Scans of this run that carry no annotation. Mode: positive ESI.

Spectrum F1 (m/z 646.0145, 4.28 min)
171.0894:127 285.1620:136 350.8601:140 376.9723:134 420.2966:136 460.1551:147 462.1614:166 482.2160:149 499.8081:149 644.0107:999

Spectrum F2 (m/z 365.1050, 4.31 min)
104.1090:173 158.0406:133 169.9964:153 189.0084:133 225.0441:136 251.9061:169 255.9575:154 347.0942:136 363.2817:136 365.1053:999

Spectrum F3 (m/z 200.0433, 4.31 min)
92.0505:151 122.9492:159 138.9527:251 140.9576:245 156.9626:396 157.9591:154 158.9708:182 174.9733:999 175.9761:132 176.9799:402

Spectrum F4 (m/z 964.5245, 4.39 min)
198.1271:402 226.1186:999 328.1681:262 339.2027:395 340.2000:310 341.1475:336 507.2226:448 508.2289:233 656.3835:264 907.0086:256

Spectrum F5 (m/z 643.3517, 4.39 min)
115.0872:599 116.0691:619 120.0800:651 217.1330:722 226.1213:954 242.2049:651 245.1250:979 294.1788:658 507.2189:735 508.2211:999

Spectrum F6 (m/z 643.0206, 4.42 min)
110.0720:500 120.0794:814 197.0475:450 217.1389:672 226.1187:475 273.9485:469 485.0750:493 496.7464:475 587.6821:512 602.0132:999

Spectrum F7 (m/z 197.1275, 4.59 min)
120.9545:114 134.9432:177 138.9514:425 140.9576:234 154.9417:102 156.9637:595 157.9631:140 162.9767:121 174.9723:999 192.9792:147

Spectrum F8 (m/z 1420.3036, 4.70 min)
183.1482:661 185.1662:379 186.1680:235 211.1435:433 213.1595:722 226.1174:340 310.2098:999 423.2964:250 453.2479:352 552.3121:267

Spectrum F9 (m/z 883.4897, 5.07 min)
101.0689:261 115.0845:275 120.0799:245 183.1488:785 211.1421:418 226.1182:999 227.1227:271 323.1699:360 583.8270:224 753.4451:223

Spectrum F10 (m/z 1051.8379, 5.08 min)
120.0803:743 136.0756:999 159.0921:539 183.1503:635 211.1442:431 226.1187:758 431.2622:352 560.2986:355 723.3663:511 941.4733:457

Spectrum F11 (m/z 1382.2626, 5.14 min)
169.0975:482 183.1496:622 226.1205:810 268.1639:999 282.1800:485 367.2346:692 410.2413:630 465.2087:457 1363.7285:427 1364.7368:457

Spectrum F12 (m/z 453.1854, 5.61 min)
197.0923:151 211.1009:287 225.1098:148 227.1035:137 247.1251:148 297.2102:142 299.1599:179 301.9790:173 309.9519:154 453.1875:999

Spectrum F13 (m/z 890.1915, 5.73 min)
226.1158:48 269.1713:999 270.1742:198 644.0105:524 645.0073:109

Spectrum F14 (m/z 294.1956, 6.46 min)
98.9785:101 112.0281:476 112.9915:210 131.0013:999 149.0114:725 167.0234:140 223.0485:504 239.1308:609 257.1420:617 275.1528:796

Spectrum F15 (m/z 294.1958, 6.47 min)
112.0283:420 112.9915:304 121.0343:104 131.0014:999 149.0121:466 167.0226:286 223.0478:353 239.1311:489 257.1412:366 275.1533:763

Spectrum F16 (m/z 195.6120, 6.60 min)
73.0050:167 78.9860:143 112.9901:162 121.0267:124 124.9796:129 130.9958:166 138.9548:531 149.0116:186 156.9609:216 174.9740:999

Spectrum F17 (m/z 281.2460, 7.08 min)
106.0796:67 107.0831:76 149.0230:999 150.0270:232 235.0412:65 239.1329:76 257.1399:192 258.1441:73 262.9214:63 275.1551:206

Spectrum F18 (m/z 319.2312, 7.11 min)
107.0917:81 239.1368:430 240.1398:174 257.1486:637 258.1509:126 275.1586:999 276.1634:85 293.1697:449 294.1733:80 319.2304:552

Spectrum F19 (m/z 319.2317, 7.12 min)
84.9622:74 223.1593:96 239.1370:480 257.1480:839 258.1481:93 271.0939:92 275.1581:999 276.1594:168 293.1690:411 319.2314:593

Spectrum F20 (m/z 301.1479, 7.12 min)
204.9873:218 210.9727:194 239.1380:835 253.0797:223 257.1464:312 258.1519:235 275.1581:999 275.1914:181 293.1669:260 301.1476:972

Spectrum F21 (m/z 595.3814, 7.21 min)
184.0709:75 270.9939:59 301.1400:362 302.1411:95 317.2066:62 319.1676:48 319.2239:894 320.2260:163 517.2779:48 595.3817:999

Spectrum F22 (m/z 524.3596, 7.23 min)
104.1043:195 124.9968:52 184.0696:999 185.0732:101 258.1025:44 341.2983:80 506.3512:49 524.3541:150

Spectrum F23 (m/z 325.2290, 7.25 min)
112.0243:999 130.9973:911 149.0077:442 223.0434:947 267.1547:503 268.1610:386 285.1644:468 303.1779:788 304.1808:488 325.2279:682

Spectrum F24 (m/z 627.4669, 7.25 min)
112.0254:131 217.1227:176 223.0438:52 322.2197:155 322.7206:106 325.2284:999 326.2310:202

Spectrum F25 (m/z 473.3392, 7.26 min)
112.0256:999 121.0301:130 130.9982:298 149.0092:191 217.1225:777 223.0440:740 285.1675:163 303.1777:353 322.2175:305 359.2019:233

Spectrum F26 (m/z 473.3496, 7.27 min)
112.0279:999 131.0009:211 149.0116:201 217.1267:488 223.0484:569 267.1633:101 285.1743:123 303.1843:310 322.2243:174 359.2096:185

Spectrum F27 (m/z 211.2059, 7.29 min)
98.9749:504 108.0832:119 112.9911:529 113.9918:153 120.0812:275 131.0005:999 149.0124:388 161.9632:125 167.0225:147 168.0834:131

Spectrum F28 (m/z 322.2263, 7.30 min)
112.0288:478 112.9916:290 131.0016:583 149.0119:528 167.0205:129 223.0481:538 267.1618:428 275.1520:158 285.1731:576 303.1841:999

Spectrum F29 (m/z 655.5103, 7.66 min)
301.1391:999 302.1432:136 305.2107:94 337.2020:111 339.2487:477 340.2519:118 367.1912:102 370.1760:115 377.2621:179 378.2660:117

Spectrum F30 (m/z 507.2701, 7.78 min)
135.1154:35 155.0711:33 212.9984:32 246.1595:34 319.1941:130 322.1971:33 337.2044:245 338.2099:33 388.2015:34 507.2696:999

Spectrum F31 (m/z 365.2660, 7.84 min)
161.9987:146 297.1399:177 317.0193:148 317.1787:999 318.1788:381 319.1829:155 325.2099:188 335.1912:694 336.1954:307 365.2625:229

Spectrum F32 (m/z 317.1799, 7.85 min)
81.0666:99 91.0519:168 95.0839:133 109.1020:101 110.9771:210 128.9841:114 146.9975:158 203.0588:145 240.1030:103 317.1782:999

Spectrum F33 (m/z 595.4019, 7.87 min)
301.2039:45 317.1780:999 318.1811:202 335.1895:748 336.1924:169 337.1973:43

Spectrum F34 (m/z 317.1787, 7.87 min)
85.0612:85 110.9765:109 128.9839:119 135.1209:89 158.0757:90 168.0959:97 171.0303:147 227.0874:102 263.1440:90 317.1763:999

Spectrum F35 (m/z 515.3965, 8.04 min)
112.0275:999 121.0337:171 131.0018:154 223.0500:580 231.1442:550 313.2061:154 331.2152:279 332.2202:136 350.2581:319 387.2417:180

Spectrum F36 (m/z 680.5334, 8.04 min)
112.0279:74 231.1432:142 350.2571:192 350.7591:76 351.2532:69 353.2665:999 354.2686:95

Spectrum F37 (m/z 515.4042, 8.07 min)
112.0298:999 131.0033:381 223.0545:735 231.1459:661 295.1988:246 313.2074:243 331.2207:333 350.2640:364 350.7633:252 387.2476:224

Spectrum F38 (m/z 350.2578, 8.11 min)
82.9823:212 112.0290:384 115.0087:216 131.0023:452 149.0146:316 223.0490:373 295.1958:746 313.2054:698 314.2049:273 331.2140:999

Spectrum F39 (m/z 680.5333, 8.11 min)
231.1433:71 350.2571:126 350.7586:67 351.2509:231 352.2536:55 353.2670:999 354.2697:83

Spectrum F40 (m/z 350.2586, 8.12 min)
112.0288:258 131.0007:520 149.0132:229 223.0476:263 295.1959:427 313.2045:371 313.2778:212 314.2092:164 331.2169:999 332.2158:143

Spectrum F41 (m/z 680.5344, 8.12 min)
231.1440:49 350.2581:137 350.7592:53 351.2512:202 353.2673:999 354.2692:81

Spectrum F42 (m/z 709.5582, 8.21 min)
351.2494:305 353.2665:999 354.2682:172 379.2815:711 380.2828:239

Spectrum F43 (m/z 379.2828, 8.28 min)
116.9438:51 149.1334:48 170.9914:65 175.0223:44 179.0638:43 191.0087:46 219.0165:43 225.0403:64 374.3485:48 379.2805:999

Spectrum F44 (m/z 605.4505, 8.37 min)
90.9761:44 124.0169:49 184.8881:48 301.1383:101 325.2112:999 326.2140:205 327.2243:90 351.2492:48 603.3059:51 603.4092:71

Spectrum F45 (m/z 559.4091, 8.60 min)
184.8826:119 223.0889:68 300.8881:70 301.2057:341 302.2091:138 321.2294:71 380.8478:77 411.1551:72 501.2195:70 559.4088:999

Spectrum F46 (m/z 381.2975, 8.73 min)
142.9989:250 145.0149:236 153.0201:246 157.0142:272 170.9936:420 174.9918:397 185.0113:345 189.0060:483 199.0263:313 381.2958:999

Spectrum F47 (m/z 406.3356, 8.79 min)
176.0104:82 215.0960:76 250.1796:122 271.1869:88 340.2311:97 360.3299:999 361.2451:82 361.3354:396 362.3444:97 406.3387:531

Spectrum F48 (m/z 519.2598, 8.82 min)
107.0873:58 157.9882:31 166.0209:37 252.0513:41 364.1802:34 381.2939:67 382.3202:51 408.3083:37 517.3752:50 519.2605:999

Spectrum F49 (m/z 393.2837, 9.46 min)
109.0238:80 126.9631:77 149.0177:999 150.0241:100 170.9925:127 176.9809:96 205.0023:83 281.1631:95 349.2269:132 393.2826:682

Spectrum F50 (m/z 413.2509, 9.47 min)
119.0819:264 171.0023:279 184.8870:160 189.0083:227 301.1313:871 302.1268:176 305.2034:145 410.4535:370 411.4611:400 413.2518:999

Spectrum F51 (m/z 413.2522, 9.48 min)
83.0826:109 107.0837:100 171.0006:141 189.0101:370 299.1432:93 301.1303:907 410.4604:177 411.3383:167 411.4564:119 413.2511:999

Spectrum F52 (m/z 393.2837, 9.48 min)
107.0529:47 114.0814:52 124.1102:52 149.0178:999 150.0218:137 158.9652:64 163.0790:51 206.1110:53 350.2234:68 393.2820:129

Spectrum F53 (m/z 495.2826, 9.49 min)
125.0888:80 164.9174:88 170.9720:70 254.1682:72 307.0995:80 320.8069:71 325.8000:79 348.8781:72 493.2078:85 495.2821:999

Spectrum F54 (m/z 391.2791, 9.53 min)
147.0424:147 149.0227:999 150.0329:186 161.0149:102 191.1070:111 195.0618:97 281.1658:125 389.1913:96 389.2465:289 391.2735:181

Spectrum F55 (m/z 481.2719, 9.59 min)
163.0591:121 184.8838:245 201.1604:107 249.1470:92 255.9609:90 341.2047:112 343.2147:113 372.9985:103 463.4118:97 481.2713:999

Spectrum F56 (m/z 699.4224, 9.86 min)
221.0010:56 237.1030:67 255.0553:58 279.1154:63 285.0179:90 360.3213:53 365.1083:53 369.0332:57 556.3311:56 699.4225:999

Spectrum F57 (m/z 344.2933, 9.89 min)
128.1462:64 245.1731:77 269.9462:63 286.0625:64 301.1414:62 306.2812:62 328.2657:111 329.2681:115 333.3241:77 344.2958:999

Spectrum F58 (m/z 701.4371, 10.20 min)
158.9666:58 163.0325:55 174.9960:50 315.1917:49 383.1845:45 479.3678:47 567.3610:49 567.4036:46 629.2921:50 701.4367:999

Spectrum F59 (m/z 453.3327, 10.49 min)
90.9763:87 118.0408:95 187.0360:999 195.0940:89 201.1854:91 205.0454:160 261.1087:95 316.1955:218 333.3573:93 339.3508:87

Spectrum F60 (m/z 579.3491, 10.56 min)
142.9433:101 205.0409:104 250.0641:114 252.8854:98 307.2554:104 320.2186:103 327.2240:159 345.8149:99 373.2276:99 579.3456:999

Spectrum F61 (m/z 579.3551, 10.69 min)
176.1289:137 183.1006:123 255.0524:108 269.1013:123 277.2094:124 283.0952:115 284.0492:114 318.9620:110 407.1449:126 579.3503:999

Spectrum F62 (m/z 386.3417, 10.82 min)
106.0654:135 139.0394:114 200.1883:105 219.1051:105 233.1194:114 245.1844:121 318.1388:108 350.1870:169 384.3401:179 386.3419:999

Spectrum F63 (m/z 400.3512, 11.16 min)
130.0599:55 159.1151:51 172.0872:47 172.1290:72 173.1292:47 246.1781:49 335.9089:51 355.1988:63 385.3283:57 400.3516:999

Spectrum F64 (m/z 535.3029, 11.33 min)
111.0027:144 155.0238:169 199.0498:136 245.1108:131 249.8798:134 354.8030:144 489.3902:149 533.2780:136 533.3678:198 535.3047:999

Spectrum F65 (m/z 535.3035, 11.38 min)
147.1126:107 183.0666:118 213.1615:118 297.2194:158 317.1381:122 354.8012:210 482.2024:111 533.2547:118 533.3040:118 535.3019:999

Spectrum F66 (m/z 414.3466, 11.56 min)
91.0481:82 122.9422:89 231.0815:71 236.1247:81 278.9946:68 301.1624:74 325.1912:104 327.2090:91 369.1982:79 414.3461:999

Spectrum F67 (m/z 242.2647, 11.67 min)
46.9159:117 77.0308:115 78.0741:145 100.1063:186 116.0375:115 129.0735:122 142.1175:140 142.1470:507 186.2070:289 242.2620:999

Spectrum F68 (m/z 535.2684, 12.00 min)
197.0703:109 199.0302:111 205.1318:92 239.0765:109 285.7893:113 295.7711:115 355.7766:92 400.7885:98 533.2067:113 535.2687:999

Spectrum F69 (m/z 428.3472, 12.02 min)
121.9570:54 158.9487:45 190.9929:40 213.0211:40 220.9617:47 255.0241:40 303.1667:45 381.1308:54 413.3210:61 428.3467:999

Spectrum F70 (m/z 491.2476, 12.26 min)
111.0332:72 173.0596:100 243.0609:87 313.2585:76 347.9615:68 429.2273:90 446.4038:117 477.4886:74 489.2460:74 491.2503:999

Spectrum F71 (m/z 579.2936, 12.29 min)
214.0610:78 227.1025:78 228.0771:117 243.0702:91 284.2793:104 466.3740:71 510.2032:132 534.2907:95 535.2698:84 579.2925:999

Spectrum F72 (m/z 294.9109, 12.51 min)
76.9249:126 115.9520:932 117.9472:999 119.9425:202 125.9469:122 133.9636:123 137.9620:106 184.9915:97 211.9262:167 229.9332:163

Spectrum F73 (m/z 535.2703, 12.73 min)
117.0082:116 155.0195:118 270.8396:126 273.0654:109 324.8521:104 363.7447:102 431.8938:140 512.3898:130 533.3031:178 535.2738:999

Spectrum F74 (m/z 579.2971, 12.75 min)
173.0635:96 175.0539:93 214.0508:85 225.0924:101 272.1306:89 327.1997:83 535.2319:77 548.1345:107 562.8259:83 579.2999:999

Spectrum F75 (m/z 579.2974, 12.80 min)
140.0359:67 203.0455:85 232.1940:80 255.0333:82 301.3709:77 327.1976:178 328.2032:77 333.1516:76 511.1845:70 579.2955:999

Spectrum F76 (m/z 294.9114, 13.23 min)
115.9538:999 116.9615:180 117.9496:941 119.9463:302 133.9639:353 161.9542:160 211.9238:102 213.9311:110 229.9364:204 247.9442:193

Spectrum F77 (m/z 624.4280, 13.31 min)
239.8673:94 245.9161:133 247.9091:109 260.0388:91 455.9483:119 475.9494:81 539.9522:128 557.9643:86 621.9670:999 622.0724:83

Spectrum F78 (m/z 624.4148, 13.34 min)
185.8413:104 191.0200:105 197.0392:104 224.9560:100 247.2147:105 311.9086:113 393.9592:108 415.9227:118 539.9401:296 621.9571:999

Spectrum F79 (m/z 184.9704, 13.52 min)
84.9369:159 98.9522:163 100.9481:195 115.9530:195 116.0417:112 116.9619:999 118.9569:187 120.9337:122 126.9547:462 148.9481:140

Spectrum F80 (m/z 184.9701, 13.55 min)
84.9403:126 98.9520:348 100.9494:272 114.9457:168 116.9618:999 118.9561:260 126.9563:247 128.9487:118 130.9381:133 132.9842:129

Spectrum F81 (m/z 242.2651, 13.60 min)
90.9901:96 100.1014:185 128.1353:106 130.1482:125 142.1474:999 143.1513:100 184.1918:212 186.2070:387 225.0926:98 242.2646:609

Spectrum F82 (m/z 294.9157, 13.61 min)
115.9549:999 117.9508:805 119.9475:158 133.9639:326 137.1181:72 158.9527:112 160.9735:78 230.9397:95 234.1802:73 247.9480:129

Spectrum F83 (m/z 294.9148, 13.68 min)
81.8963:67 115.9538:999 116.9627:98 117.9506:579 119.9471:352 133.9633:125 158.9566:120 211.9301:114 213.9292:99 234.2037:67

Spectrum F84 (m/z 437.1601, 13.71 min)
93.0630:166 134.9954:141 215.1025:186 225.0424:162 228.0372:146 247.0338:146 325.1768:182 431.7448:159 435.2987:168 437.1604:999

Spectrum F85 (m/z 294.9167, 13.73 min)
99.9413:97 115.9553:803 116.9622:102 117.9508:999 119.9473:259 133.9630:172 158.9466:141 211.9319:88 229.9404:209 231.9329:162

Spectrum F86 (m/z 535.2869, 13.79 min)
173.0535:181 195.0934:179 231.0190:166 302.9354:189 328.2099:179 353.8010:157 363.7558:162 401.1206:189 429.2503:152 535.2845:999

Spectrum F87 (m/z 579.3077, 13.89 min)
183.0501:109 234.0662:114 249.0920:105 255.0403:151 298.2874:110 321.0661:109 361.4331:114 458.7942:112 475.2635:107 579.3066:999

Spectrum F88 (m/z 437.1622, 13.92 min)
151.0279:183 162.9889:194 217.0475:189 255.0417:186 276.0569:207 348.1988:181 434.3297:183 434.9927:191 435.2992:433 437.1631:999

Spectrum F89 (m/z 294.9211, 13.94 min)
115.9556:999 117.9519:784 119.9455:181 133.9676:213 135.9674:159 137.9556:96 148.0849:91 213.9246:137 229.9429:139 293.1720:98

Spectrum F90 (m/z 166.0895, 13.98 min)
91.0492:117 106.8981:205 108.8971:215 124.0795:999 124.1036:86 125.0825:139 128.9578:72 138.1125:92 139.1189:81 150.0960:67

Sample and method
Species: Homo sapiens
Instrument: maXis
Preparation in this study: Breast milk extracted with different solvents; C18 reversed-phase UHPLC, Bruker maXis Impact, positive mode LC-MS/MS.
Study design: Human breast milk was extracted with different solvents to compare extraction efficiency for untargeted metabolomics. Runs include blanks, dilution tests and solvent screen samples.
Sample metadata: method: C18 RP-UHPLC, positive mode, maXis Impact; material: breast milk
Data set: Breast Milk metabolomics - Solvent Screen
Keywords: Breast Milk
Repository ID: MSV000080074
